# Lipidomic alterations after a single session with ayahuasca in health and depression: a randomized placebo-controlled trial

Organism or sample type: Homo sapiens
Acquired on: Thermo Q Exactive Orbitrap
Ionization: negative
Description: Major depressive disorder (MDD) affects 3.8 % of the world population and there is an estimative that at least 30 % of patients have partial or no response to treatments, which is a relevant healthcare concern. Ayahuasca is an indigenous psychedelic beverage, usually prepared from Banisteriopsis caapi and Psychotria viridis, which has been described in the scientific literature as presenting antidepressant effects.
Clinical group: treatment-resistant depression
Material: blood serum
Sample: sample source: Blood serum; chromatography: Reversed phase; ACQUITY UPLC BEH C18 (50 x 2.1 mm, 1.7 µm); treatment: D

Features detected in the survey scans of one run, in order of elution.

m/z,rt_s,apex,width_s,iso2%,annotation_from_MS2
348.903,11,8.9e5,7,-,
133.014,11,6.2e5,12,-,C4H5O5-
147.030,11,5.0e5,17,-,C5H7O5-
123.902,14,5.6e5,36,-,
424.856,22,5.1e5,20,-,
346.879,23,1.7e6,20,-,
412.874,24,7.9e5,20,41,
392.907,28,5.6e5,22,-,
235.954,29,2.6e6,23,-,
313.931,30,5.7e6,18,-,
314.929,30,1.0e6,23,-,
469.885,30,5.9e5,12,-,
391.908,30,2.1e6,15,-,
315.927,33,7.8e5,18,-,
355.978,35,5.4e5,15,-,
468.282,36,1.3e6,10,7,
380.033,36,7.7e5,15,-,
374.895,41,6.4e5,26,-,
146.966,42,7.7e6,7,-,
167.932,42,1.4e6,9,-,
254.961,42,1.0e6,14,-,
169.929,42,5.3e5,7,-,
286.912,44,1.1e7,3,-,
288.909,44,4.8e6,3,-,
287.912,44,1.5e6,3,-,
268.901,44,1.2e6,3,-,
212.002,45,1.1e6,5,-,
126.905,45,9.7e5,4,-,
254.882,45,8.7e5,4,-,
252.884,45,8.3e5,4,-,
181.000,45,6.0e5,4,-,
187.007,46,1.5e7,5,4,C7H7O4S-
172.991,46,1.0e7,4,4,
139.007,46,7.4e6,4,4,C3H7O4S-
154.919,46,2.5e6,4,-,
216.909,46,1.4e6,4,-,
174.937,46,1.3e6,3,-,
134.895,46,9.2e5,5,-,
156.916,46,7.3e5,4,-,
188.986,46,6.7e5,4,-,
203.002,46,6.0e5,4,-,
194.928,46,5.1e5,4,-,
167.021,46,4.1e7,4,1,
213.018,46,8.8e6,4,34,
132.868,46,1.4e6,5,-,
307.082,46,1.2e6,4,-,
130.957,46,9.0e5,5,-,
255.088,46,8.8e5,4,-,
234.859,46,7.9e5,5,-,
263.104,46,6.2e5,4,-,
441.198,46,6.2e5,4,23,
131.035,46,5.8e5,4,-,
168.018,46,5.3e5,4,-,
165.019,46,5.2e5,5,-,
245.049,46,5.2e5,5,-,
145.051,46,5.1e5,7,-,
208.935,47,2.4e7,7,-,
210.932,47,9.4e6,7,-,
353.014,47,2.2e6,7,-,
209.934,47,2.2e6,7,35,
441.263,47,1.9e6,7,39,
128.035,47,1.6e6,4,-,C5H6NO3-
367.158,47,1.3e6,4,-,
239.092,47,9.4e5,4,-,
134.865,47,9.3e5,6,-,
355.010,47,9.3e5,7,-,
397.172,47,6.9e5,4,-,
201.113,47,6.5e5,5,-,
353.145,47,5.7e5,3,-,
116.973,48,1.7e6,7,-,
423.185,48,1.3e6,5,-,
315.145,48,5.8e5,5,-,
178.963,48,5.6e5,8,-,
118.970,48,5.5e5,7,-,
286.912,49,1.3e7,3,-,
232.925,49,7.9e6,4,-,
288.909,49,5.6e6,3,-,
364.889,49,3.3e6,3,42,
313.931,49,2.2e6,5,-,
287.912,49,2.0e6,3,-,
233.924,49,1.2e6,4,-,
268.902,49,1.1e6,3,-,
235.954,49,1.1e6,3,-,
346.879,49,1.1e6,3,42,
391.908,49,7.9e5,2,-,
289.909,49,7.4e5,3,-,
234.921,49,7.0e5,4,-,
270.899,49,5.2e5,3,-,
200.945,49,7.0e5,6,-,
185.082,49,5.8e5,6,-,
328.959,49,5.4e5,4,-,
119.947,50,1.6e6,7,-,
241.087,50,7.6e5,4,-,C15H13O3-
121.944,50,5.3e5,7,-,
146.046,52,5.1e5,5,-,
146.966,52,1.5e7,4,-,
167.932,53,2.1e6,7,-,
171.028,53,2.0e6,6,-,
169.929,53,6.6e5,7,-,
262.990,53,5.7e5,7,-,
174.002,54,1.8e6,4,-,
201.038,54,1.0e6,4,-,
242.176,54,5.5e5,4,-,C13H24NO3-
387.026,54,5.7e5,26,-,
305.023,55,1.8e6,35,-,
239.129,55,8.5e5,4,-,
293.176,56,8.0e6,4,2,
269.088,56,1.5e6,4,-,C9H17O9-
269.131,56,9.0e5,5,-,
375.179,56,6.5e5,4,-,
236.105,56,6.3e5,4,-,
151.026,56,6.3e5,4,-,
215.033,57,2.3e7,6,32,
179.056,57,8.3e6,5,1,
242.052,57,5.2e6,6,3,
239.077,57,1.5e6,4,-,
119.035,57,1.0e6,5,-,
113.024,57,9.6e5,5,-,
143.035,57,8.8e5,5,-,
101.024,57,7.5e5,4,-,C4H5O3-
223.082,57,5.2e5,4,-,
161.046,58,2.1e6,6,-,
124.007,58,1.7e6,4,-,
172.958,59,1.2e7,242,-,
232.979,59,1.4e6,231,-,
297.153,60,6.3e5,6,-,
135.031,60,6.1e5,5,-,
151.040,61,1.2e6,5,-,
435.202,63,1.0e7,5,4,C23H31O8-
411.158,63,2.2e6,5,29,
438.177,63,1.6e6,5,4,
374.895,63,6.2e5,65,-,
180.067,63,1.7e6,7,-,
277.108,63,6.8e5,5,-,
477.213,65,2.2e6,6,5,
311.169,66,1.9e6,7,-,
203.083,66,1.7e6,7,-,C11H11N2O2-
314.928,68,1.1e6,218,-,
130.087,68,4.8e6,7,-,
164.072,68,2.0e6,8,-,
212.090,68,9.8e5,8,-,
116.072,69,9.0e5,9,-,C5H10NO2-
114.056,71,7.1e5,5,-,
325.184,72,2.4e6,7,5,
145.062,73,1.6e6,10,-,C5H9N2O3-
219.106,73,9.4e5,4,-,
179.071,74,2.4e6,5,-,
445.187,75,8.5e5,5,-,
719.344,76,6.3e5,6,12,
758.047,79,5.4e5,5,21,
239.060,81,6.6e5,7,-,
339.200,83,1.2e6,8,7,
473.218,84,1.9e6,5,4,
156.991,86,4.6e6,19,-,
448.174,93,6.1e6,5,4,
445.200,93,3.8e6,5,5,
421.155,93,3.4e6,5,30,
469.140,93,5.6e5,4,39,
233.103,95,2.5e6,4,5,
293.125,95,1.1e6,4,5,
119.947,100,9.2e5,52,-,
143.108,103,1.1e6,3,-,C8H15O2-
468.282,103,1.0e6,51,-,
169.929,103,8.8e5,53,-,
250.145,104,6.1e5,9,-,
143.108,105,1.2e6,7,-,C8H15O2-
310.902,108,1.3e6,56,-,
292.892,108,1.2e6,56,-,
142.021,110,2.0e6,6,-,
146.966,111,1.7e7,54,-,
167.932,111,2.7e6,53,-,
396.931,113,6.9e5,15,-,
276.943,114,7.4e5,8,-,
141.017,115,3.0e8,6,1,
305.023,115,5.6e7,5,1,
387.026,115,4.0e7,4,2,
223.020,115,3.6e7,5,1,
469.029,115,1.9e7,4,3,
127.001,115,9.8e6,6,1,
551.032,115,9.5e6,4,3,
633.035,115,4.8e6,4,-,
373.010,115,4.5e6,4,-,
291.008,115,3.3e6,5,-,
254.961,115,2.4e6,17,-,
455.014,115,2.3e6,4,-,
715.039,115,2.0e6,4,-,
143.991,115,1.8e6,5,-,
209.004,115,1.5e6,5,-,
358.946,115,1.5e6,7,9,
537.017,115,1.4e6,4,-,
345.015,115,1.2e6,5,-,
336.964,115,1.1e6,7,-,
440.949,115,1.1e6,6,-,
116.973,115,1.0e6,9,-,
403.000,115,1.0e6,6,-,
427.019,115,9.6e5,4,-,
522.952,115,8.3e5,5,-,
320.997,115,7.3e5,7,-,
485.003,115,6.8e5,5,-,
263.013,115,6.6e5,6,-,
